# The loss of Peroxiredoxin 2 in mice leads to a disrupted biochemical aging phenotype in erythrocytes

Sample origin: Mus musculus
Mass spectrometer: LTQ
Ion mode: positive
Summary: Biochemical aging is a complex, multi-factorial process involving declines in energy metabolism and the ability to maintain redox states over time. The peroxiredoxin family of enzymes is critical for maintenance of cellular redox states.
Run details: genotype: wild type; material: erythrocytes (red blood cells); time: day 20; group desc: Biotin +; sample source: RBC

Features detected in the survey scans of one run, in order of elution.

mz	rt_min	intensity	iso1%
492.3	5.57	1.3e4	-
658.0	5.57	1.2e4	-
449.7	5.57	7.0e4	-
410.2	5.57	5.2e4	-
870.7	5.57	3.3e4	60
529.6	5.57	2.3e4	-
779.9	5.57	2.3e4	-
260.1	5.57	2.0e4	-
525.3	5.57	1.4e4	-
860.5	5.58	2.1e4	-
863.5	5.58	1.8e4	-
820.2	5.58	1.4e4	-
606.8	5.58	1.4e4	-
645.8	5.58	1.4e4	-
479.5	5.58	1.2e4	-
438.3	5.58	1.2e4	-
650.4	5.58	3.9e4	-
412.8	5.58	3.5e4	-
408.6	5.58	3.1e4	-
306.2	5.58	2.0e4	-
798.9	5.58	1.6e4	-
220.2	5.58	1.5e4	-
611.3	5.58	1.5e4	-
235.2	5.58	1.4e4	-
659.3	5.58	1.2e4	-
694.5	5.59	6.2e4	-
697.1	5.59	2.6e4	-
348.2	5.59	2.6e4	-
745.7	5.59	2.4e4	-
310.5	5.59	1.4e4	-
145.2	5.59	1.2e4	-
827.5	5.59	1.2e4	-
556.2	5.60	3.2e4	-
804.4	5.60	1.9e4	-
621.5	5.60	1.1e4	-
706.5	5.60	4.7e4	49
728.8	5.61	2.8e4	-
727.6	5.61	2.0e4	-
750.9	5.61	1.3e4	-
725.6	5.62	6.7e4	-
798.2	5.62	1.8e4	-
685.7	5.62	1.6e4	-
723.3	5.62	6.1e4	-
323.6	5.62	1.8e4	-
614.4	5.62	1.5e4	-
715.0	5.63	3.5e4	17
570.4	5.63	1.2e4	-
897.2	5.64	8.3e4	-
899.2	5.64	6.7e4	43
726.5	5.64	6.1e4	-
453.3	5.64	4.2e4	-
808.6	5.64	4.0e4	-
412.2	5.64	4.0e4	-
892.0	5.64	3.5e4	-
526.3	5.64	2.7e4	-
477.4	5.64	2.4e4	-
708.6	5.64	2.2e4	-
549.4	5.64	1.6e4	-
539.4	5.64	1.2e4	-
693.4	5.64	1.2e4	-
911.6	5.64	1.1e4	-
772.5	5.64	4.4e4	-
824.4	5.64	4.2e4	-
854.0	5.64	3.0e4	-
819.6	5.64	1.8e4	-
841.5	5.64	1.7e4	-
282.2	5.65	3.5e4	-
755.8	5.66	7.1e4	-
764.4	5.66	5.6e4	60
744.0	5.66	4.5e4	56
905.0	5.66	1.3e4	-
737.5	5.66	4.8e4	-
350.2	5.66	2.9e4	-
724.6	5.66	1.9e4	-
788.4	5.67	1.4e4	-
740.2	5.67	1.4e4	-
231.2	5.67	1.3e4	-
312.4	5.67	1.2e4	-
835.6	5.68	5.1e4	-
425.5	5.68	3.5e4	-
313.3	5.68	2.9e4	-
278.3	5.68	2.7e4	-
342.2	5.68	2.2e4	-
335.4	5.68	2.1e4	-
485.4	5.68	2.0e4	-
466.3	5.68	2.0e4	-
314.2	5.68	1.8e4	-
443.4	5.68	1.7e4	-
333.4	5.68	1.6e4	-
228.2	5.68	1.4e4	-
510.6	5.68	1.3e4	-
665.6	5.68	1.1e4	-
679.9	5.68	1.1e4	-
294.2	5.68	1.1e4	-
426.2	5.68	7.3e4	-
804.9	5.68	7.2e4	-
431.4	5.68	6.8e4	34
329.4	5.68	5.2e4	-
433.4	5.68	5.0e4	-
840.8	5.68	4.9e4	-
427.2	5.68	4.7e4	-
307.2	5.68	3.8e4	-
361.4	5.68	3.8e4	-
842.9	5.68	3.5e4	-
857.4	5.68	3.3e4	-
823.5	5.68	3.1e4	-
445.3	5.68	3.0e4	-
387.3	5.68	2.7e4	-
450.1	5.68	2.7e4	-
786.8	5.68	2.4e4	-
478.3	5.68	2.3e4	-
775.7	5.68	2.2e4	-
874.8	5.68	2.2e4	-
848.3	5.68	2.1e4	-
347.4	5.68	2.1e4	-
451.2	5.68	2.0e4	-
322.3	5.68	2.0e4	-
864.8	5.68	1.9e4	-
878.7	5.68	1.7e4	-
449.3	5.68	1.7e4	-
558.2	5.68	1.6e4	-
364.3	5.68	1.3e4	-
131.2	5.68	1.2e4	-
319.3	5.68	1.2e4	-
523.5	5.68	1.2e4	-
644.4	5.68	1.1e4	-
430.1	5.68	1.1e4	-
507.8	5.68	1.1e4	-
356.2	5.69	7.6e4	38
337.2	5.69	3.8e4	-
854.5	5.69	3.2e4	-
767.5	5.69	3.2e4	-
850.5	5.69	3.1e4	-
363.3	5.69	3.1e4	-
436.2	5.69	2.9e4	42
378.3	5.69	2.4e4	-
371.4	5.69	2.2e4	-
373.4	5.69	2.1e4	-
388.3	5.69	2.0e4	-
327.5	5.69	1.9e4	-
270.3	5.69	1.8e4	-
444.3	5.69	1.7e4	-
422.2	5.69	1.5e4	-
876.4	5.69	1.5e4	84
532.2	5.69	1.5e4	-
252.2	5.69	1.5e4	-
277.3	5.69	1.4e4	-
263.2	5.69	1.4e4	-
374.3	5.69	1.4e4	-
844.9	5.69	1.3e4	-
497.3	5.69	1.2e4	-
859.4	5.69	1.2e4	-
701.7	5.69	1.1e4	-
572.4	5.69	1.1e4	-
600.4	5.69	1.1e4	-
266.3	5.69	1.1e4	-
262.2	5.69	1.1e4	-
638.5	5.69	1.0e4	-
413.2	5.70	6.7e4	-
836.4	5.70	3.6e4	-
482.2	5.70	3.5e4	48
164.3	5.70	3.3e4	-
846.5	5.70	3.2e4	-
890.1	5.70	3.1e4	-
501.7	5.70	2.7e4	-
698.4	5.70	2.3e4	-
326.4	5.70	2.2e4	-
770.4	5.70	2.1e4	-
351.4	5.70	1.9e4	-
339.3	5.70	1.9e4	-
315.2	5.70	1.8e4	-
563.3	5.70	1.7e4	-
723.8	5.70	1.7e4	-
872.7	5.70	1.6e4	-
305.6	5.70	1.5e4	-
247.2	5.70	1.5e4	-
750.0	5.70	1.4e4	-
874.0	5.70	1.4e4	-
676.5	5.70	1.3e4	-
448.4	5.70	1.2e4	-
678.5	5.70	1.2e4	-
779.0	5.70	1.1e4	-
924.2	5.70	1.0e4	-
115.2	5.70	1.0e4	-
663.4	5.70	9.9e3	-
751.6	5.70	2.4e4	-
773.9	5.70	2.2e4	-
341.4	5.70	2.1e4	-
379.3	5.70	1.8e4	-
505.3	5.70	1.3e4	-
862.6	5.70	1.2e4	-
514.3	5.70	1.2e4	-
745.5	5.70	1.1e4	-
766.5	5.71	4.5e4	-
385.4	5.71	3.8e4	-
772.5	5.71	3.5e4	-
773.4	5.71	3.2e4	66
512.1	5.71	3.1e4	51
750.5	5.71	2.2e4	-
492.3	5.71	2.1e4	-
